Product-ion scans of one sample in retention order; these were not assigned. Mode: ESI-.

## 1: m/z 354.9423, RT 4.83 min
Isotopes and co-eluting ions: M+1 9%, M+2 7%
Large: m/z 59.0139
Medium: m/z 156.9915
Small: m/z 158.9891 / 61.0189

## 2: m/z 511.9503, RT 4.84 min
Large: m/z 218.0214
Medium: m/z 116.0726 / 316.0005 / 214.0458
Small: m/z 219.0247 / 156.9950 / 216.0487

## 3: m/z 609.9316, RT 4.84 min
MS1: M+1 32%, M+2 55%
Large: m/z 218.0193 / 316.0005
Medium: m/z 214.0458 / 216.0425 / 116.0711 / 413.9788
Small: m/z 156.9880 / 158.9891 / 219.0247 / 316.9955 / 215.0502

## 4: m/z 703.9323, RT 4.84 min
Large: m/z 214.0479 / 156.9898
Medium: m/z 312.0216 / 410.0030 / 116.0741 / 254.9656 / 352.9426 / 315.9955
Small: m/z 218.0235 / 215.0522 / 59.0149

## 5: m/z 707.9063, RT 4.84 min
Large: m/z 316.0005 / 214.0458 / 413.9788
Medium: m/z 218.0235 / 156.9898 / 216.0425 / 312.0216 / 409.9944 / 116.0741 / 215.0564 / 254.9678
Small: m/z 411.9970 / 314.0303 / 352.9479 / 511.9622 / 158.9855 / 216.9998 / 256.9641 / 313.0302 / 316.9930 / 410.9994 / 414.9657

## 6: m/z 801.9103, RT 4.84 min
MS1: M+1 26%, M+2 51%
Large: m/z 410.0001 / 214.0479 / 156.9915 / 352.9426 / 507.9704 / 312.0241
Medium: m/z 254.9656 / 315.9955 / 450.9195 / 413.9759 / 116.0741
Small: m/z 605.9427 / 59.0160 / 218.0193 / 410.9965 / 215.0481 / 411.9942 / 450.9464 / 216.0363 / 311.0469 / 313.0177 / 353.9517

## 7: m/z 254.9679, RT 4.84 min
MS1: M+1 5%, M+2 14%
Large: m/z 59.0161

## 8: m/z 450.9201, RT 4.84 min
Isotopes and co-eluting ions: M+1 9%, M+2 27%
Large: m/z 156.9900 / 59.0139

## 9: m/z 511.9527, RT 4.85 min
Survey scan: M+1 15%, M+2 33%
Large: m/z 218.0217
Medium: m/z 116.0712 / 315.9960 / 214.0502
Small: m/z 216.0448 / 219.0229 / 156.9865

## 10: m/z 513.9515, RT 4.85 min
Large: m/z 218.0217 / 220.0201
Medium: m/z 315.9985 / 317.9999 / 219.0208
Small: m/z 116.0712 / 107.0466 / 214.0461

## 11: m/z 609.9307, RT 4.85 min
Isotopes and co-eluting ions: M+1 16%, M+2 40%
Large: m/z 315.9985 / 156.9882 / 218.0259
Medium: m/z 214.0482 / 59.0129 / 216.0469 / 158.9875
Small: m/z 116.0742 / 413.9736 / 254.9682 / 219.0292 / 316.9959

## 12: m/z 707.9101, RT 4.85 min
Large: m/z 315.9960 / 413.9708 / 218.0197
Medium: m/z 214.0502 / 216.0490 / 156.9917 / 511.9597
Small: m/z 414.9806 / 116.0697 / 317.0084 / 314.0258 / 158.9893 / 411.9976 / 312.0295 / 315.0126 / 256.9667 / 410.0121 / 449.9390

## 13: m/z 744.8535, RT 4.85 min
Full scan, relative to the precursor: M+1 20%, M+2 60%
Large: m/z 352.9431 / 156.9935 / 254.9705
Medium: m/z 450.9171
Small: m/z 316.0085 / 59.0150 / 413.9736 / 353.9390 / 218.0238 / 548.9050 / 214.0482

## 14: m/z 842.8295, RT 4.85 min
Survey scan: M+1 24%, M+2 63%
Large: m/z 352.9457 / 156.9900 / 450.9201
Medium: m/z 254.9637 / 548.8918
Small: m/z 59.0161 / 353.9417

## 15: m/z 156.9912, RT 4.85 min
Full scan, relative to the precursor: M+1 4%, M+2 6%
Large: m/z 59.0182

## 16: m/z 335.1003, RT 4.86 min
Large: m/z 180.0662 / 116.0712
Medium: m/z 218.0217 / 163.0384 / 119.0481 / 93.0361 / 106.0444
Small: m/z 107.0539 / 72.0098 / 220.0139 / 136.0768

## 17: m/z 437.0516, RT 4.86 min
Large: m/z 218.0238
Small: m/z 59.0129 / 141.0185 / 156.9917 / 219.0250 / 437.0494 / 107.0524 / 220.0201 / 106.0429 / 142.9759

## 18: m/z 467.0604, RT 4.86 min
Large: m/z 116.0727
Medium: m/z 271.1032 / 218.0280 / 214.0502
Small: m/z 117.0740 / 156.9953

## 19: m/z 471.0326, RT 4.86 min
Large: m/z 218.0217 / 116.0742
Medium: m/z 271.1102 / 214.0482
Small: m/z 72.0075 / 219.0208 / 273.1012 / 106.0487 / 107.0524 / 117.0679 / 117.0786 / 148.0471 / 214.0297 / 315.9985 / 218.0466

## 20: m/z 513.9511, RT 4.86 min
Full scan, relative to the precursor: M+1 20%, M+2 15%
Large: m/z 218.0217 / 220.0243
Medium: m/z 315.9985 / 317.9974 / 219.0250
Small: m/z 318.0124 / 107.0539 / 116.0712 / 221.0343

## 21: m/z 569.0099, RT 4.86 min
Large: m/z 218.0217 / 373.0545
Medium: m/z 316.0010 / 116.0727 / 220.0264
Small: m/z 219.0250 / 214.0482 / 220.0118 / 271.1078 / 317.9974 / 117.0725 / 216.0490 / 273.1059 / 274.0518 / 371.8885 / 374.0567 / 218.0570

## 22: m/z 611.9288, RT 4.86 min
Large: m/z 218.0238 / 315.9960 / 317.9974
Medium: m/z 220.0243 / 219.0250 / 317.0059
Small: m/z 216.0552 / 373.0573 / 415.9744 / 214.0420 / 271.1125 / 413.9822 / 116.0682 / 156.9882 / 158.9928 / 221.0259 / 273.1059 / 318.9955 / 217.0084 / 314.9951 / 315.0076 / 319.0105

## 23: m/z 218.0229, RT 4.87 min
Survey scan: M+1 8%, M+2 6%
Large: m/z 107.0552 / 72.0086 / 106.0486 / 119.0542
Medium: m/z 134.0631 / 135.0705
Small: m/z 77.0345 / 118.0688 / 118.0856 / 131.0396 / 135.0427 / 218.0257

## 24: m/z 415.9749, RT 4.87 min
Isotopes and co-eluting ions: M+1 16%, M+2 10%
Large: m/z 218.0236 / 220.0200
Medium: m/z 180.0699 / 116.0742
Small: m/z 163.0419 / 219.0290 / 72.0134 / 106.0443 / 107.0465 / 93.0360

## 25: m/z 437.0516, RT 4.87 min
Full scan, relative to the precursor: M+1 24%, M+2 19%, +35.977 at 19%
Large: m/z 218.0236
Small: m/z 156.9916 / 59.0171 / 141.0201 / 220.0241 / 107.0538 / 106.0385 / 219.0228

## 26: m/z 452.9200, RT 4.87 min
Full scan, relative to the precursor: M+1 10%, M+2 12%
Large: m/z 156.9916 / 59.0139 / 158.9909
Small: m/z 218.0216 / 61.0190 / 157.9915

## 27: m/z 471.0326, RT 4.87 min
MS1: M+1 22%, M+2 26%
Large: m/z 218.0236
Medium: m/z 116.0726
Small: m/z 271.1123 / 219.0228 / 214.0459

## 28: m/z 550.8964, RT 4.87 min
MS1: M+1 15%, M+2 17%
Large: m/z 156.9916
Medium: m/z 158.9927 / 59.0150 / 218.0236
Small: m/z 254.9635 / 157.9968 / 256.9620

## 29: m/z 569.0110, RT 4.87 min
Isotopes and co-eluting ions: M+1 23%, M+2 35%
Large: m/z 218.0236 / 156.9899 / 315.9982
Medium: m/z 373.0488 / 158.9945
Small: m/z 116.0696 / 59.0150 / 254.9703 / 271.1053 / 216.0509 / 157.9950 / 214.0439 / 273.0987 / 374.0564 / 219.0228 / 256.9576

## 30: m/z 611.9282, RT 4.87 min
Large: m/z 218.0216 / 315.9982 / 317.9946 / 220.0220
Medium: m/z 415.9827 / 373.0570 / 413.9733
Small: m/z 316.9957 / 216.0467 / 219.0228 / 214.0500 / 116.0666 / 158.9909 / 221.0195 / 318.9952 / 319.0103 / 156.9863 / 271.1076 / 220.0450

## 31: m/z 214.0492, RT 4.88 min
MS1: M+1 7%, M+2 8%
Large: m/z 116.0711
Small: m/z 59.0150

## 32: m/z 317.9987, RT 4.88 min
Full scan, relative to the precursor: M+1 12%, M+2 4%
Large: m/z 116.0726
Medium: m/z 218.0236 / 107.0538 / 220.0262 / 106.0458
Small: m/z 72.0098

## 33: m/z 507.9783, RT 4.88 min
Large: m/z 116.0711 / 214.0480
Medium: m/z 156.9899 / 59.0139

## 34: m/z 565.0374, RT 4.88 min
Large: m/z 116.0726 / 214.0459 / 271.1053
Medium: m/z 156.9916
Small: m/z 59.0139 / 272.1150 / 117.0770 / 215.0524

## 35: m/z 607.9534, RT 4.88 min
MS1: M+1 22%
Large: m/z 214.0480 / 116.0757 / 156.9916
Medium: m/z 216.0488 / 271.1123 / 158.9892 / 59.0150
Small: m/z 312.0268 / 314.0206 / 215.0524 / 117.0754 / 157.9985 / 254.9635

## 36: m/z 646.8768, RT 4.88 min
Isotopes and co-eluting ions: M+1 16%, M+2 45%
Large: m/z 156.9916
Medium: m/z 254.9658 / 352.9428
Small: m/z 59.0139 / 214.0521

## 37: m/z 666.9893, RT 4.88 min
Large: m/z 156.9899 / 316.0007 / 373.0515 / 218.0236
Medium: m/z 254.9658 / 471.0321 / 352.9428
Small: m/z 413.9790 / 216.0488 / 214.0500 / 271.1053 / 59.0150 / 116.0757 / 157.9968 / 273.1149 / 215.0524 / 317.0007 / 374.0591 / 450.9138 / 472.0237

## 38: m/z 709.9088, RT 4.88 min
Large: m/z 315.9933 / 413.9733 / 317.9921 / 415.9741 / 218.0174
Medium: m/z 513.9484 / 373.0543 / 317.0107
Small: m/z 156.9899 / 414.9774 / 511.9467 / 214.0459 / 216.0426 / 216.0550 / 220.0200 / 271.1053 / 371.9667 / 412.6821 / 471.0443 / 116.0742 / 219.0228 / 254.9658

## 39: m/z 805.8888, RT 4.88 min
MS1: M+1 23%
Large: m/z 413.9733 / 315.9957 / 511.9435
Medium: m/z 214.0500 / 411.9944 / 314.0206 / 354.9413 / 218.0278 / 156.9881 / 317.9971
Small: m/z 216.0467 / 509.9774 / 609.9308 / 116.0711 / 316.9982 / 352.9428 / 409.9975 / 415.9741 / 312.0218 / 512.9454 / 215.0503 / 314.0405

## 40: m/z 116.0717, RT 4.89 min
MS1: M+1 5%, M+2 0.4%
Large: m/z 116.0757 / 45.0012

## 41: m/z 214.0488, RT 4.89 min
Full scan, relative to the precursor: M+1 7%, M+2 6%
Large: m/z 116.0711
Small: m/z 59.0139

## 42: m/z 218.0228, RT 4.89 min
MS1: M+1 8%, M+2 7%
Large: m/z 116.0742
Medium: m/z 107.0523 / 106.0429 / 72.0098
Small: m/z 119.0480 / 134.0631 / 59.0171 / 70.0664 / 218.0216

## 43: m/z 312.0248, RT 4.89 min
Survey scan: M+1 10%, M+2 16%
Large: m/z 116.0726
Medium: m/z 59.0128

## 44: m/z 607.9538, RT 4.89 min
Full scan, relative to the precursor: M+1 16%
Large: m/z 214.0480 / 156.9899 / 116.0742
Medium: m/z 216.0426 / 59.0139 / 158.9927
Small: m/z 312.0268 / 215.0524 / 314.0256 / 254.9613

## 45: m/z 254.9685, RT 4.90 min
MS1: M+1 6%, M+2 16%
Large: m/z 59.0171

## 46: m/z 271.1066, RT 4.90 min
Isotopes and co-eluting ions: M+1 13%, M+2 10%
Large: m/z 116.0711
Medium: m/z 59.0150

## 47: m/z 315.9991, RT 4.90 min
Large: m/z 218.0195 / 106.0429 / 107.0494 / 180.0642
Medium: m/z 72.0086 / 163.0383 / 119.0511
Small: m/z 116.0696 / 93.0360 / 134.0599

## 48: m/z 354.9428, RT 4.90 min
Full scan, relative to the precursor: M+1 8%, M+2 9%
Large: m/z 59.0139
Medium: m/z 156.9899
Small: m/z 158.9856 / 218.0216 / 61.0168

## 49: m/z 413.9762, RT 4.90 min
Large: m/z 218.0216
Medium: m/z 116.0696
Small: m/z 59.0139 / 107.0523 / 156.9881 / 158.9892 / 219.0228 / 72.0086 / 106.0414

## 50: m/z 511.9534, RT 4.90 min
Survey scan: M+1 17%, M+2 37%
Large: m/z 218.0216
Medium: m/z 316.0008
Small: m/z 116.0696 / 216.0488 / 214.0521 / 219.0249

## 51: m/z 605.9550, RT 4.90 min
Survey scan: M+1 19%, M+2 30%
Large: m/z 214.0480 / 116.0726 / 156.9916
Medium: m/z 218.0195
Small: m/z 312.0268 / 59.0161 / 315.9958 / 215.0524 / 254.9680

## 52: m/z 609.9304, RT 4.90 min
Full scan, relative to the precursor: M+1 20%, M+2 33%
Large: m/z 315.9958 / 218.0195 / 214.0501
Medium: m/z 156.9899 / 116.0711 / 216.0447 / 413.9762
Small: m/z 158.9927 / 312.0243 / 215.0524 / 316.9932 / 59.0117 / 117.0755 / 315.0174 / 219.0228 / 414.9860

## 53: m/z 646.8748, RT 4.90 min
Large: m/z 156.9899
Medium: m/z 254.9680 / 352.9429
Small: m/z 59.0139 / 218.0257 / 315.9958

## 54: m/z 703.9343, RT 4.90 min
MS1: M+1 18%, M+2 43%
Large: m/z 214.0480 / 156.9916
Medium: m/z 312.0243 / 254.9680 / 409.9976 / 116.0696 / 352.9482
Small: m/z 59.0161 / 507.9676 / 157.9933 / 215.0504

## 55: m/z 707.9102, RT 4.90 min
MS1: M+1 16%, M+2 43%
Large: m/z 315.9983 / 413.9734 / 214.0460
Medium: m/z 218.0195 / 156.9899 / 312.0268 / 116.0742 / 216.0468 / 409.9976 / 352.9455 / 511.9531 / 317.0032 / 254.9613
Small: m/z 411.9973 / 256.9711 / 158.9874 / 314.0281 / 315.0074 / 157.9933 / 215.0545 / 219.0249 / 354.9387

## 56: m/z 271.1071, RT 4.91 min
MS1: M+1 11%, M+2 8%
Large: m/z 116.0741

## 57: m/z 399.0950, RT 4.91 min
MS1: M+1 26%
Large: m/z 180.0698 / 218.0235
Medium: m/z 163.0418
Small: m/z 106.0428 / 107.0537 / 119.0556 / 72.0121 / 59.0149 / 93.0400 / 181.0705 / 219.0268 / 156.9898 / 202.0547 / 203.0566 / 220.0240

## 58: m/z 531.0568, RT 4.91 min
Large: m/z 218.0194 / 180.0641 / 116.0726
Medium: m/z 335.1019 / 214.0458 / 373.0513 / 278.0342 / 315.9931 / 156.9880
Small: m/z 216.0446 / 219.0247 / 163.0436 / 336.1033 / 117.0784 / 158.9855 / 181.0724 / 215.0502 / 216.0322 / 279.0379

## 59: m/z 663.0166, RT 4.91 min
Large: m/z 214.0458 / 271.1052 / 218.0215 / 116.0695
Medium: m/z 156.9880 / 180.0622 / 335.0968 / 312.0266
Small: m/z 59.0128 / 369.0860 / 373.0568 / 270.2660 / 272.1102 / 316.0006 / 409.9859 / 215.0482 / 219.0206 / 278.0506 / 335.0762 / 373.0405 / 467.0453 / 272.0894

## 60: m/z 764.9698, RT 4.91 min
Large: m/z 471.0288 / 315.9981 / 373.0595 / 271.1052 / 413.9674 / 214.0479
Medium: m/z 569.0085 / 218.0235 / 116.0786 / 156.9863 / 312.0291 / 369.0833 / 216.0425 / 511.9464
Small: m/z 273.1009 / 314.0179 / 374.0643 / 469.0578 / 472.0327 / 511.9655 / 271.1283 / 158.9820

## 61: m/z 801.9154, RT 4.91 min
Large: m/z 214.0458 / 410.0002 / 156.9898 / 507.9736 / 352.9400 / 312.0241
Medium: m/z 254.9701 / 450.9255 / 471.0380 / 116.0711 / 316.0031
Small: m/z 373.0513 / 411.0023 / 605.9462 / 569.0186 / 59.0106 / 59.0171 / 215.0482 / 218.0194 / 271.0959 / 413.9502 / 413.9616

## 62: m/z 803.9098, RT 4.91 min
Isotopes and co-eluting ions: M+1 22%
Large: m/z 409.9973 / 214.0499 / 412.0028 / 312.0192 / 352.9479 / 156.9951
Medium: m/z 254.9701 / 509.9771 / 354.9385 / 216.0446 / 507.9800 / 449.9295 / 547.9072 / 116.0726 / 314.0204 / 450.9225 / 449.9414 / 645.8832 / 215.0461 / 215.0585 / 256.9574 / 452.9209

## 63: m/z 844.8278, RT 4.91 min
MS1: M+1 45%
Large: m/z 352.9427 / 156.9915 / 354.9464 / 450.9196 / 452.9179
Medium: m/z 254.9656 / 550.8977 / 214.0479 / 490.8480 / 158.9891 / 588.8264 / 548.8943 / 256.9709 / 256.9777 / 410.0002 / 551.8645
Small: m/z 216.0528 / 392.8728 / 116.0695 / 353.9359 / 453.9232 / 509.9803

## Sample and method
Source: Homo sapiens
Acquired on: ABI Sciex 6600 TripleTOF
Study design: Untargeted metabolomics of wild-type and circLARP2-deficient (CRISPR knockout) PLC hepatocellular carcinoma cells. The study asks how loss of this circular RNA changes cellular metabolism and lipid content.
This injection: material: Cultured cells; genotype: wild type; strain: PLC/PRF/5 (PLC) hepatocellular carcinoma cell line; chromatography: HILIC; ACQUITY UPLC BEH Amide (100 x 2.1mm,1.7um)
Data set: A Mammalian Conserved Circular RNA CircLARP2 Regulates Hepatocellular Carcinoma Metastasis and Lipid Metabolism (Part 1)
